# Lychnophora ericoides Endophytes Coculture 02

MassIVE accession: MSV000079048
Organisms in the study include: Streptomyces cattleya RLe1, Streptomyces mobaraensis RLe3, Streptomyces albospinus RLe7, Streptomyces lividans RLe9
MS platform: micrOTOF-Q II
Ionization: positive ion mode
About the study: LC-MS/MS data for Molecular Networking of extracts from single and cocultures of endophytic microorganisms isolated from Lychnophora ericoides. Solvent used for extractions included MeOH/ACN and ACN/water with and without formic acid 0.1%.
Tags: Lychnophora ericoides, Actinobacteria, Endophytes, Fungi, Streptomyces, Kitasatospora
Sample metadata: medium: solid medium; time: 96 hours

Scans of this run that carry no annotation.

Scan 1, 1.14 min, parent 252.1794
m/z (Th),Intensity
193.138,100
164.102,70
163.094,52
234.954,29
252.183,21
149.081,19
165.108,16
177.106,16
198.936,15
216.944,12
194.140,12
136.072,11
150.086,10
191.122,8
135.101,8
235.159,7
175.133,6
178.113,6
180.925,4
235.949,3
194.912,3
151.093,3
160.107,3
176.910,2
199.933,2
207.159,2

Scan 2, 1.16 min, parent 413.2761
m/z (Th),Intensity
395.276,100
353.254,29
396.279,20
255.176,6
354.256,5
397.291,4
198.160,4
368.886,4
153.147,3
181.142,2
306.898,2
256.178,2

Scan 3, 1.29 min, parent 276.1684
m/z (Th),Intensity
162.098,100
147.075,64
161.090,30
176.112,21
146.067,18
188.112,14
173.088,11
160.082,10
163.101,8
219.117,8
148.079,5
234.954,5
233.132,3
177.116,3
172.081,2

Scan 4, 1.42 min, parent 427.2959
m/z (Th),Intensity
409.288,100
427.301,42
367.268,23
410.290,22
368.270,7
269.185,6
229.156,6
195.151,5
353.253,4
237.170,4
255.182,4
212.175,3
281.076,3
411.294,3
293.061,2

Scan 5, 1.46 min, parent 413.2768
m/z (Th),Intensity
395.276,100
353.255,23
396.278,20
354.258,4
255.173,4
181.138,3
397.279,3
156.110,2
198.164,2
240.185,2

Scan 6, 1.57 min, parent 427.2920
m/z (Th),Intensity
409.291,100
410.296,26
367.271,22
368.272,6
353.256,4
269.187,4
411.297,4
195.153,3
237.174,3
167.160,2
212.182,2

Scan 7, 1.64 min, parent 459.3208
m/z (Th),Intensity
427.305,100
409.292,64
428.306,31
367.273,18
410.295,17
459.327,12
441.322,12
237.175,8
423.303,7
212.178,7
442.320,6
195.152,6
429.304,5
269.190,5
156.110,3
368.272,3
309.128,3

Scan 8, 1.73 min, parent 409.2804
m/z (Th),Intensity
395.276,100
353.254,28
280.125,6
255.177,6
198.166,5
269.924,3
396.278,3

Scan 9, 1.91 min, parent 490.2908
m/z (Th),Intensity
242.153,100
225.126,24
183.120,24
359.207,23
243.156,22
428.847,22
341.214,20
285.071,17
208.102,15
182.135,15
200.141,14
249.159,14
446.861,14
410.844,11
368.888,11
228.142,9
303.078,8
150.097,8
360.195,8
473.276,7
296.196,7
377.212,7
392.838,7
374.820,7
383.157,7
257.062,6
430.847,6
166.093,6

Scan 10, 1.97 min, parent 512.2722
m/z (Th),Intensity
295.164,100
335.205,36
242.151,32
247.109,27
367.126,27
325.124,26
225.136,21
196.096,19
282.130,18
308.086,17
312.124,16

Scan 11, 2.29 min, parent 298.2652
m/z (Th),Intensity
262.256,100
280.266,68
263.259,20
281.269,10
282.249,5
264.260,4
214.921,4
194.913,4
234.227,3
140.923,2

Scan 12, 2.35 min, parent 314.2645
m/z (Th),Intensity
296.260,100
278.251,97
260.241,70
297.263,25
279.251,23
261.233,20
276.235,7
258.225,4
294.921,4
262.228,4
276.914,4
258.901,3
298.268,3
277.238,2
149.125,2

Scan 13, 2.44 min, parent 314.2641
m/z (Th),Intensity
296.260,100
278.251,78
260.241,49
297.263,22
279.252,15
261.233,15
276.236,5
258.224,4
262.230,3
298.262,2

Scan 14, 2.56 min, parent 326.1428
m/z (Th),Intensity
326.147,100
241.095,50
285.063,21
267.056,14
162.093,14
207.040,10
225.048,9
303.080,9
263.911,8
199.042,8
155.008,7
179.044,7
231.061,6
292.258,6
213.048,6
183.015,5
242.103,5
189.031,5
238.123,5
155.093,5
237.884,5

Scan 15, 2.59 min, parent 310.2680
m/z (Th),Intensity
276.272,100
294.280,65
296.263,15
278.250,11
277.268,10
295.290,7
258.904,6
294.922,6
276.912,5
260.920,4

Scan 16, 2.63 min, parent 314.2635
m/z (Th),Intensity
276.269,100
294.278,75
296.259,39
278.253,31
312.289,31
277.273,26
295.281,13
294.924,9
276.905,9
279.245,8
258.899,6
297.264,5
261.225,4
253.097,3

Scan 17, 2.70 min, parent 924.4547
m/z (Th),Intensity
922.449,100
904.436,45
905.435,23
924.451,18
906.441,9
860.436,4
886.429,4
619.398,4
235.185,3
311.079,3
209.045,3
817.401,3
907.445,2
861.436,2
266.065,2
353.122,2
325.219,2
267.216,2

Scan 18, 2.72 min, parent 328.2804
m/z (Th),Intensity
310.275,100
292.264,79
328.284,72
274.254,41
311.277,22
275.244,21
293.267,17
290.248,6
276.244,4
312.277,3
272.240,2

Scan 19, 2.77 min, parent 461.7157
m/z (Th),Intensity
269.235,100
327.238,91
344.264,91
210.189,62
270.223,55
283.251,31
381.702,27
228.199,25
254.223,25
309.224,24
177.070,21
299.244,20
328.244,18
212.204,18
302.242,18
341.174,18
266.224,16
209.204,16
155.125,15
226.229,14
332.163,14
340.183,14
209.041,14
237.199,13
226.069,13
176.088,12
240.155,12
284.108,12

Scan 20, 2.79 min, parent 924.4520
m/z (Th),Intensity
906.453,100
907.456,46
908.458,22
862.461,10
909.462,6
888.442,6
863.465,5
621.406,5
209.042,4
327.239,4
819.416,4
311.084,4
266.062,3
344.264,3
267.216,3
210.191,3
844.461,3
890.449,3
889.442,3
860.459,3
311.244,2
864.445,2
780.406,2
237.201,2
353.119,2
724.344,2

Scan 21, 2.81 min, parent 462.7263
m/z (Th),Intensity
327.236,100
344.264,80
269.235,52
270.223,34
381.699,27
210.189,26
332.165,25
283.249,24
228.199,23
341.170,20
254.225,19
309.229,17
345.263,16
328.243,14
382.198,14
212.206,13
302.240,11
332.671,11
237.199,10
155.126,10
333.121,9
177.069,9
340.183,9
261.169,9
266.225,9
299.248,8
254.061,8
264.205,8

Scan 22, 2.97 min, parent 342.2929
m/z (Th),Intensity
324.290,100
306.278,90
288.271,60
289.259,23
325.294,22
307.285,19
290.262,5
304.264,5
326.283,4
134.102,3
286.256,3

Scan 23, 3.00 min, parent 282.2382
m/z (Th),Intensity
264.235,100
246.226,82
206.888,50
244.209,32
269.924,29
260.924,24

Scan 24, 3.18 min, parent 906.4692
m/z (Th),Intensity
297.135,100
691.383,70
673.371,61
279.126,54
709.396,43
655.360,31
321.137,29
727.403,29
261.118,26
339.148,25
692.387,22
169.105,21
191.083,21
377.241,21
183.120,20
155.092,20
269.140,19
319.125,19
197.107,19
674.376,19
145.103,19
315.147,18
259.109,18
277.117,17
349.136,17
303.129,15
167.082,15
157.105,15

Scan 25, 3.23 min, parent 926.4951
m/z (Th),Intensity
297.138,100
720.409,78
720.906,76
477.229,75
451.215,72
691.388,67
765.371,63
673.374,60
783.369,56
711.401,56
723.398,54
721.386,54
279.128,52
767.395,46
711.904,41
709.389,40
277.114,40
689.369,39
391.191,38
319.122,38
321.140,37
655.360,34
261.116,33
193.093,33
692.389,33
285.085,33
209.096,33
702.395,30

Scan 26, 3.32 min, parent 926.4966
m/z (Th),Intensity
297.136,100
691.387,68
673.375,66
279.127,45
709.396,42
655.363,35
692.387,33
321.137,31
727.406,30
674.378,29
339.146,29
261.116,20
656.367,19
298.139,19
710.398,17
303.128,16
377.243,15
728.412,14
315.146,14
637.350,14
269.137,14
169.104,12
367.145,12
233.124,12
423.246,11
337.136,11
353.243,11
349.134,10

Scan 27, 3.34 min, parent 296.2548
m/z (Th),Intensity
278.250,100
260.240,76
140.113,26
279.256,20
261.241,16
258.227,12
234.224,10
270.924,6

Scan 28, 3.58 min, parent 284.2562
m/z (Th),Intensity
248.239,100
284.260,78
266.250,78
249.227,55
267.253,15
246.222,14
224.895,8
250.230,5
234.949,5
247.225,5
198.933,5
269.923,5
260.918,4
206.885,4
134.104,4
261.932,4
215.891,4
268.255,3
233.902,3

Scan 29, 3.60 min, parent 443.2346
m/z (Th),Intensity
434.235,100
434.738,55
425.726,32
425.231,31
435.240,19
426.224,13
296.165,12
345.700,10
427.223,9
232.133,7
320.143,6
418.219,5
208.094,5
436.224,5
241.143,4
310.171,4
433.215,4
238.092,4
223.115,4
417.215,4
250.143,4
313.152,3
424.714,3
199.083,3
428.232,3
435.738,3
398.138,3
433.728,3

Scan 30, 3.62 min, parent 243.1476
m/z (Th),Intensity
214.113,100
243.150,68
213.106,46
215.117,16
185.113,9
228.129,7
199.090,3
159.099,3
200.098,3
171.096,3
137.081,3
136.068,3
186.116,3
157.078,2
176.908,2

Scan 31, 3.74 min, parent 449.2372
m/z (Th),Intensity
441.239,100
441.743,52
434.233,51
432.731,43
432.237,29
434.735,22
425.230,21
442.242,16
425.728,14
303.172,13
296.162,13
435.233,11
433.230,9
320.149,8
353.196,7
328.656,7
426.223,6
336.225,6
256.118,6
257.152,5
415.164,5
352.699,5
248.147,5
433.732,5
423.727,5
362.668,5
440.237,5
255.128,4

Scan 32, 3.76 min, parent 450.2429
m/z (Th),Intensity
441.245,100
441.747,45
434.236,40
432.238,33
432.736,29
434.739,21
442.251,15
425.232,13
433.235,10
296.165,8
303.174,8
423.722,7
425.734,7
320.155,7
440.234,6
435.240,6
443.244,6
352.703,5
424.233,5
431.734,5
248.144,5
433.743,5
426.226,5
435.732,5
440.735,4
217.097,4
353.203,4
416.731,4

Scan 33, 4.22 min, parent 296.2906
m/z (Th),Intensity
278.285,100
279.288,18
250.258,2

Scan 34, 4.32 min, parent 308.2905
m/z (Th),Intensity
294.279,100
276.269,75
277.251,51
274.252,9
308.292,7
295.278,2

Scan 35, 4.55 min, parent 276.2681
m/z (Th),Intensity
276.268,100
234.953,30
198.930,19
216.942,13
149.128,7
252.960,6
180.924,5

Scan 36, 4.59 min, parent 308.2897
m/z (Th),Intensity
292.299,100
293.305,11
291.271,10
290.284,9
308.292,6
264.910,3

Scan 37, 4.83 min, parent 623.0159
m/z (Th),Intensity
540.004,100
393.971,47
477.988,46
455.984,42
558.021,34
475.994,33
331.958,32
351.963,24
329.961,23
290.931,20
413.978,20
333.952,19
415.971,16
287.954,16
274.937,15
247.931,15
289.947,15
288.938,14
309.954,14
269.933,14
371.966,13
311.950,13
267.951,12
204.979,11
291.950,11
541.009,11
353.960,11
411.976,10

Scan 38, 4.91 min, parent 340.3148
m/z (Th),Intensity
322.311,100
304.300,82
305.289,60
323.314,26
306.287,15
302.287,10
324.316,3
276.274,3
308.897,3

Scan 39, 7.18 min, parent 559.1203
m/z (Th),Intensity
301.212,100

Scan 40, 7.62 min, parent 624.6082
m/z (Th),Intensity
622.029,100
623.034,22
540.009,13
311.295,7
413.976,7
340.360,6
477.988,6
393.969,5
289.944,5
475.994,5
558.017,5
331.960,4
309.953,4
274.932,3
247.937,3
455.991,3
288.937,3
541.008,3
290.930,2
415.975,2
351.966,2
341.361,2

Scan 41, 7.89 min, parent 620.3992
m/z (Th),Intensity
540.009,100
393.970,43
475.993,42
477.985,41
413.979,40
558.013,40
617.427,39
455.989,37
331.953,34
351.962,34
329.966,26
274.940,18

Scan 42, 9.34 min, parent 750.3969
m/z (Th),Intensity
709.388,100
710.386,63
711.388,49
712.389,16
693.363,11
695.363,10
694.364,8

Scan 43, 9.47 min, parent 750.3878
m/z (Th),Intensity
709.384,100
711.382,70
710.387,62
712.386,17
693.356,12
694.361,7
695.356,4
653.324,3

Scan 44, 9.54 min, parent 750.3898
m/z (Th),Intensity
709.383,100
710.385,53
711.383,46
712.385,17
693.347,9
695.347,5
694.350,4
653.315,2
387.203,2

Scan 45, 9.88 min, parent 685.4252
m/z (Th),Intensity
685.434,100

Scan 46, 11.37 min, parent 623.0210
m/z (Th),Intensity
623.030,100
540.006,80
477.989,51
393.972,39
475.994,34
558.018,28
455.985,23
331.955,20
413.978,19
287.951,16
351.964,12
269.942,11
311.950,11
415.974,10
289.949,10
290.932,10
274.938,10
245.941,9
247.935,9
541.000,9
349.971,9
329.958,9
411.984,8
309.962,8
206.974,6
243.946,6
528.755,6
564.773,6
